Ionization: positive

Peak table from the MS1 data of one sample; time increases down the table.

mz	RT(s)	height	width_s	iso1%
575.498	488	4.1e3	8	-
830.561	488	4.1e3	20	-
836.603	488	3.4e3	4	-
738.514	488	2.9e3	7	-
782.845	489	1.9e4	12	7
756.546	489	1.9e4	31	26
832.577	489	1.8e4	30	39
625.390	489	1.7e4	47	-
199.188	489	9.4e3	110	-
828.546	489	9.0e3	21	44
770.498	489	4.6e3	38	-
382.206	489	4.5e3	3	-
414.271	489	3.8e3	25	-
822.525	489	3.8e3	33	-
804.547	489	1.8e4	22	32
768.569	489	1.6e4	29	31
807.567	489	1.4e4	27	-
265.253	489	1.2e4	3	21
380.209	489	1.2e4	3	-
681.574	489	1.1e4	4	46
494.316	489	9.8e3	34	-
450.291	489	8.8e3	84	-
723.500	489	8.6e3	9	-
834.594	489	6.6e3	36	-
876.568	489	6.5e3	21	49
666.480	489	5.7e3	4	-
740.529	489	4.9e3	7	-
158.155	489	3.8e3	87	-
171.149	489	2.7e3	65	-
339.186	489	7.3e3	2	23
301.075	489	7.0e3	83	20
766.560	489	6.7e3	4	-
778.535	489	6.3e3	17	38
378.209	489	4.0e3	4	30
349.184	489	3.6e3	76	-
167.993	489	2.9e3	9	-
793.540	489	2.8e3	12	-
774.621	489	2.5e3	3	-
626.393	490	5.5e3	29	28
713.442	490	4.8e3	61	-
651.563	490	6.7e3	4	43
362.238	490	3.1e3	26	-
312.158	490	2.4e3	3	-
601.515	490	2.3e3	8	-
194.154	491	1.9e4	123	14
722.504	491	2.5e3	10	-
292.114	491	2.3e3	19	-
883.501	491	3.3e3	12	-
701.554	491	4.8e3	13	-
702.543	491	4.2e3	40	-
230.141	491	3.4e3	5	-
283.175	491	2.3e3	2	-
359.240	492	8.9e3	65	-
216.128	492	2.3e3	5	-
719.624	492	5.0e3	4	59
796.513	492	3.4e3	10	-
384.305	492	3.3e3	3	-
604.437	492	3.0e3	14	-
235.043	492	2.7e3	4	-
399.250	493	3.6e3	24	-
421.234	493	3.5e3	26	-
384.311	493	3.3e3	6	-
261.130	493	8.0e3	61	-
774.617	493	2.4e3	2	-
217.107	493	9.3e3	9	-
327.199	493	2.7e3	30	-
235.046	493	2.6e3	6	-
383.204	494	1.1e4	27	-
354.284	494	8.1e3	72	-
876.571	494	3.9e3	5	-
494.565	494	8.7e3	4	36
515.358	495	3.3e3	31	-
883.488	495	2.7e3	6	-
100.076	495	2.7e3	119	-
133.065	495	2.5e3	3	-
428.335	495	9.3e3	25	-
445.335	495	4.7e3	58	-
353.148	495	2.5e3	9	-
560.415	496	4.0e3	14	52
833.580	496	3.7e3	11	-
670.428	496	2.3e3	2	-
312.157	496	2.3e3	2	-
568.565	497	3.7e3	5	34
774.608	497	2.7e3	9	-
640.586	497	2.5e3	4	38
217.104	497	9.6e3	4	-
136.022	497	6.3e3	170	-
876.557	497	3.3e3	3	-
336.328	498	4.7e3	4	31
247.167	498	5.1e3	8	-
610.577	498	4.3e3	3	44
126.068	499	2.3e3	15	-
437.197	499	2.8e3	18	-
133.075	499	2.3e3	15	-
778.527	500	3.3e3	6	39
245.102	500	2.7e3	6	-
429.336	500	2.6e3	19	-
230.141	500	3.8e3	8	-
158.965	500	2.4e3	55	-
406.265	500	7.1e3	22	-
247.170	500	5.0e3	2	-
384.313	500	3.3e3	3	-
261.130	501	9.4e3	7	-
876.567	501	2.7e3	9	-
150.103	502	5.2e3	41	-
426.220	502	2.7e3	8	-
829.555	502	2.3e3	7	-
312.092	502	6.3e3	4	-
768.564	502	5.1e3	4	-
272.152	502	3.0e3	5	-
460.272	502	2.5e3	16	-
341.305	502	3.3e3	3	-
271.158	502	2.4e3	3	-
757.551	503	2.6e3	15	-
425.215	504	1.0e4	43	-
152.085	504	2.3e3	2	-
516.384	504	4.1e3	11	-
471.329	504	3.2e3	5	-
234.040	504	1.8e4	23	15
162.103	504	4.3e3	94	-
384.307	504	3.0e3	6	-
706.594	504	2.8e3	4	-
190.109	505	3.4e3	60	-
516.392	505	3.7e3	4	-
728.565	505	2.5e3	3	-
605.441	506	3.1e3	4	-
235.046	506	2.6e3	8	-
825.558	506	2.4e3	7	-
357.138	506	8.1e3	79	24
820.609	506	3.7e3	3	54
473.369	506	2.8e3	3	-
147.091	506	2.3e3	68	-
234.044	507	1.8e4	3	-
522.596	507	1.2e4	5	40
247.167	507	5.8e3	3	-
776.582	507	6.3e3	3	33
663.451	508	1.1e4	14	-
152.119	508	2.6e3	9	-
686.440	508	2.6e3	11	-
118.124	508	7.4e3	3	-
305.157	508	4.4e3	96	-
560.409	508	3.0e3	9	-
737.512	508	6.4e3	3	48
709.506	508	5.7e3	15	-
247.170	508	5.1e3	3	-
189.114	508	4.3e3	152	-
292.114	508	2.7e3	20	-
217.107	509	1.1e4	12	-
685.432	509	5.3e3	15	-
230.141	509	3.3e3	2	-
688.533	509	2.0e4	4	36
426.214	509	2.3e3	3	-
693.487	509	1.1e4	4	39
248.059	509	4.8e3	5	-
139.097	509	2.9e3	98	-
384.311	509	2.3e3	4	-
204.124	510	2.6e3	79	-
191.130	510	2.4e3	23	-
649.462	510	1.8e4	4	37
366.376	510	7.8e3	2	-
241.882	510	7.4e3	2	-
167.993	510	5.1e3	7	-
511.279	510	3.2e3	2	-
132.056	510	2.9e3	2	-
179.063	510	2.3e3	5	-
427.304	511	7.2e3	76	-
471.334	511	4.3e3	7	-
638.603	511	3.1e3	4	-
585.494	511	2.7e3	4	-
229.142	511	1.1e4	47	-
247.167	511	5.8e3	20	-
628.507	511	4.3e3	2	45
151.093	511	2.4e3	3	-
473.359	512	1.2e4	4	30
540.461	512	8.2e3	4	42
118.066	512	7.5e3	4	-
512.429	512	6.9e3	4	-
472.359	512	5.0e3	10	-
271.154	512	3.6e3	3	-
175.098	512	2.5e3	46	-
621.436	512	5.2e3	6	-
353.150	512	2.3e3	7	-
533.386	513	6.5e3	13	-
628.516	513	2.8e3	2	-
217.104	513	1.0e4	3	-
245.102	514	2.7e3	5	-
217.107	514	1.0e4	4	-
177.114	514	3.3e3	112	-
472.366	515	4.4e3	3	-
280.095	515	4.3e3	7	-
165.114	515	4.8e3	69	-
149.024	515	1.4e4	3	-
121.029	515	3.9e3	3	-
167.034	515	3.7e3	3	-
152.117	515	2.9e3	4	-
516.382	515	2.5e3	4	-
163.098	516	3.8e3	44	-
176.119	516	2.6e3	50	-
261.133	517	9.4e3	11	-
220.026	517	6.2e3	54	-
248.059	517	4.5e3	5	-
280.098	517	3.9e3	3	-
734.565	517	2.3e3	10	-
217.107	518	1.0e4	3	-
261.130	519	9.1e3	3	-
218.151	519	3.0e3	3	-
279.092	519	1.7e4	17	-
133.074	519	2.5e3	18	-
832.573	519	2.4e3	3	-
804.547	519	9.1e3	16	-
785.578	519	2.4e3	9	-
550.627	520	6.8e3	5	39
152.085	520	2.6e3	2	-
459.302	520	7.1e3	3	31
504.357	520	6.0e3	3	29
248.055	520	4.1e3	3	-
403.237	520	3.3e3	4	29
481.277	520	3.0e3	3	-
235.046	521	2.9e3	6	-
805.553	521	4.0e3	18	-
152.117	521	2.6e3	2	-
261.130	522	9.1e3	10	-
605.436	522	2.4e3	8	-
245.099	522	2.5e3	4	-
152.085	523	2.5e3	4	-
805.546	523	3.4e3	6	-
248.059	524	4.6e3	3	-
280.095	524	3.1e3	15	-
218.151	524	2.7e3	3	-
229.142	525	9.2e3	7	-
321.312	525	3.5e3	3	30
152.118	526	2.7e3	3	-
230.141	526	3.2e3	5	-
621.443	526	2.4e3	6	-
229.139	527	8.4e3	8	-
235.043	528	2.7e3	2	-
236.070	529	4.1e3	4	-
230.141	529	2.8e3	2	-
245.099	530	2.5e3	2	-
312.326	530	1.3e4	4	22
229.142	530	7.7e3	2	-
280.098	530	2.8e3	3	-
152.120	531	2.7e3	2	-
218.151	531	2.4e3	2	-
217.104	531	9.5e3	12	-
441.297	532	7.5e3	7	30
419.313	532	3.8e3	8	-
383.204	532	3.7e3	22	-
787.605	533	2.9e3	4	-
247.163	533	2.9e3	2	-
520.508	534	1.5e4	8	34
560.499	535	9.7e3	8	37
247.167	536	2.3e3	4	-
279.096	536	1.2e4	2	-
248.055	537	3.5e3	5	-
152.118	537	2.8e3	11	-
230.138	538	2.4e3	3	-
312.327	540	1.4e4	2	-
310.311	540	1.1e4	2	34
316.931	540	1.0e4	2	-
393.213	540	9.8e3	2	-
167.992	540	7.5e3	1	-
382.314	540	6.7e3	2	-
179.065	540	3.9e3	3	-
199.966	540	2.4e3	7	-
225.194	540	2.4e3	3	-
279.092	541	1.3e4	17	-
236.070	541	3.9e3	7	-
190.108	541	2.9e3	13	-
230.141	541	2.7e3	2	-
494.313	541	2.5e3	2	-
217.104	541	1.0e4	22	-
229.139	541	7.5e3	10	-
220.026	541	6.0e3	22	-
354.286	541	3.1e3	3	-
787.600	541	2.7e3	31	-
349.183	541	2.6e3	20	-
261.130	541	8.0e3	20	-
664.466	541	2.3e3	7	-
406.261	542	2.5e3	4	24
190.957	542	3.8e3	60	-
176.118	542	2.5e3	34	-
280.095	542	2.3e3	3	-
455.312	544	3.1e3	5	29
152.118	545	2.9e3	8	-
359.237	546	3.7e3	3	-
230.141	547	2.5e3	4	-
133.075	548	2.3e3	20	-
102.092	548	2.9e3	25	-
354.282	549	2.6e3	27	-
220.026	550	5.5e3	6	-
248.055	550	3.5e3	9	-
270.279	550	3.0e3	14	-
806.562	550	2.4e3	8	-
229.142	551	7.7e3	4	-
220.023	552	5.3e3	3	15
236.073	553	3.7e3	5	-
163.096	554	2.9e3	2	-
780.546	555	3.8e3	11	-
230.141	555	2.5e3	2	-
236.070	555	3.6e3	3	-
220.026	556	5.4e3	4	-
229.142	559	7.6e3	1	-
758.566	559	7.5e3	37	50
190.109	559	2.9e3	11	-
248.055	560	3.2e3	1	18
488.363	560	4.2e3	4	35
444.334	561	2.8e3	3	32
248.059	561	3.6e3	2	-
338.346	562	3.1e3	2	-
230.144	562	2.4e3	3	-
284.910	562	2.5e3	29	28
190.105	562	2.3e3	3	-
780.548	563	4.5e3	25	-
305.160	563	3.3e3	3	-
229.142	564	7.6e3	4	-
137.108	564	4.2e3	107	-
236.073	564	3.5e3	5	-
139.096	564	2.6e3	6	-
581.371	564	4.3e3	4	-
279.092	565	9.8e3	9	-
229.139	565	7.6e3	5	-
220.026	566	5.5e3	15	16
444.332	566	3.1e3	5	-
245.099	567	2.3e3	3	-
332.334	570	1.9e4	1	-
310.310	570	8.4e3	1	-
141.000	570	7.3e3	2	-
280.096	570	6.4e3	2	-
167.993	570	5.8e3	2	-
225.197	570	2.8e3	2	-
122.096	570	2.7e3	32	-
761.586	571	7.4e3	15	-
625.390	571	3.8e3	34	-
188.958	571	3.8e3	61	-
139.099	571	2.4e3	4	-
217.104	571	1.1e4	9	-
229.139	571	8.3e3	14	-
759.569	571	2.7e3	10	-
808.580	572	4.6e3	8	48
218.148	572	2.4e3	5	-
230.141	572	2.8e3	2	-
553.388	573	1.2e4	4	32
531.407	573	6.5e3	4	-
450.289	573	3.2e3	46	-
235.043	574	2.7e3	11	-
248.055	574	3.6e3	9	-
230.138	574	2.7e3	2	-
245.099	575	2.7e3	13	-
220.023	575	5.5e3	11	-
176.120	576	2.3e3	3	-
177.113	576	2.5e3	11	-
218.148	577	2.3e3	4	-
236.070	577	4.9e3	5	-
538.343	577	2.5e3	13	-
780.547	578	3.5e3	41	-
494.315	578	3.3e3	42	-
248.055	582	3.7e3	9	-
230.144	583	2.6e3	3	-
664.457	583	2.4e3	16	-
236.073	584	4.6e3	6	-
808.581	584	3.7e3	17	-
235.043	584	2.7e3	14	-
220.023	585	5.2e3	5	-
245.099	585	2.4e3	4	-
786.594	586	3.4e3	11	-
538.341	589	2.3e3	6	-
236.070	590	5.0e3	2	-
218.151	591	2.8e3	3	-
450.286	591	2.9e3	3	-
236.073	592	5.6e3	13	-
230.141	592	3.0e3	15	-
416.363	593	4.8e3	6	34
139.096	593	3.0e3	24	-
247.163	593	2.6e3	3	-
245.102	594	2.4e3	3	-
220.023	595	5.4e3	8	-
444.328	595	2.7e3	3	-
450.291	595	3.0e3	10	-
406.267	596	2.8e3	3	-
226.952	596	3.0e3	9	-
218.148	596	2.3e3	3	-
229.139	596	8.9e3	3	-
248.055	597	3.4e3	2	-
133.074	597	2.6e3	41	-
176.118	597	2.4e3	27	-
808.583	598	3.2e3	3	-
139.095	599	3.0e3	3	-
218.151	599	2.7e3	6	-
220.026	599	5.6e3	8	-
175.096	600	2.3e3	26	-
338.344	600	1.1e4	2	-
141.000	600	9.7e3	1	-
310.313	600	8.4e3	3	-
393.208	600	6.6e3	2	-
167.992	600	5.2e3	1	-
382.315	600	4.4e3	2	-
453.166	600	3.0e3	3	-
225.198	600	2.4e3	2	-
761.584	601	4.2e3	21	-
